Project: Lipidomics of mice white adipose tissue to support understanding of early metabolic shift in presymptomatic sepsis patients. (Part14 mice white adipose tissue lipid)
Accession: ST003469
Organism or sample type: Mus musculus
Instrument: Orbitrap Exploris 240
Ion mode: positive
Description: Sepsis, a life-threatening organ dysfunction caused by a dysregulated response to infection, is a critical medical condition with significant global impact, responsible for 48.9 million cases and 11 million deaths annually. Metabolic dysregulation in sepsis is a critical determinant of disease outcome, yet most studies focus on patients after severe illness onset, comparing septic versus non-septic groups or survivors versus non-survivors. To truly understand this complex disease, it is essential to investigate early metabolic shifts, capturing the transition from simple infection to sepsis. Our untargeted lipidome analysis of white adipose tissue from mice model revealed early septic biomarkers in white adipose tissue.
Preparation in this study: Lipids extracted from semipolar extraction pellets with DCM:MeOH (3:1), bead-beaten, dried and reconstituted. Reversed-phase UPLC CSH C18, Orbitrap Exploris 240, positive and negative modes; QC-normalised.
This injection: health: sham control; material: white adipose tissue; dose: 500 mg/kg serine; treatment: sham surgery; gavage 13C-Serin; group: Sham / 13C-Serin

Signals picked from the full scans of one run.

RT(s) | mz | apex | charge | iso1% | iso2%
332 | 788.197 | 5.0e5 | 1 | 74 | -
333 | 804.227 | 4.2e6 | 1 | 69 | 59
333 | 767.136 | 3.7e6 | 1 | 65 | 61
333 | 783.110 | 3.2e6 | 1 | 72 | 62
333 | 745.154 | 2.6e6 | - | - | -
333 | 741.195 | 2.1e6 | 1 | 75 | 61
333 | 746.154 | 2.0e6 | 1 | 76 | 47
333 | 727.143 | 6.9e5 | 1 | 62 | 48
333 | 797.162 | 6.6e5 | 1 | 67 | 67
334 | 517.903 | 3.2e6 | 2 | 79 | -
334 | 1034.798 | 7.2e5 | 1 | 66 | 29
334 | 345.604 | 5.0e5 | 3 | 57 | -
335 | 897.167 | 3.7e5 | - | - | -
335 | 896.166 | 3.7e5 | - | - | -
337 | 788.269 | 2.6e6 | - | - | -
337 | 789.270 | 2.1e6 | 1 | 77 | 39
337 | 926.251 | 1.7e6 | 1 | 86 | 78
339 | 830.569 | 7.7e5 | 1 | 54 | -
339 | 759.204 | 4.4e5 | 1 | 78 | 71
339 | 612.200 | 5.8e6 | 1 | 57 | 42
339 | 933.127 | 1.6e6 | 1 | 86 | 85
339 | 917.151 | 1.3e6 | 1 | 78 | 80
340 | 968.260 | 4.5e6 | 1 | 92 | 79
340 | 954.243 | 2.3e6 | 1 | 90 | 76
340 | 938.212 | 8.1e5 | 1 | 88 | -
340 | 640.232 | 7.3e5 | 1 | 51 | 39
340 | 672.165 | 6.6e5 | 1 | 63 | 55
340 | 1000.268 | 6.5e5 | 1 | 98 | 85
341 | 877.161 | 1.5e6 | 1 | 80 | 70
341 | 726.531 | 3.9e5 | - | - | -
341 | 754.561 | 1.2e6 | 1 | 51 | -
341 | 698.499 | 9.1e5 | 1 | 54 | -
343 | 731.539 | 4.5e5 | - | - | -
344 | 203.086 | 9.0e5 | - | - | -
344 | 766.178 | 5.2e5 | - | - | -
345 | 224.128 | 1.1e6 | - | - | -
345 | 780.553 | 5.6e5 | 1 | 58 | -
345 | 708.111 | 5.2e5 | 1 | 64 | -
345 | 689.259 | 4.9e5 | - | - | -
345 | 712.199 | 4.7e5 | 1 | 69 | -
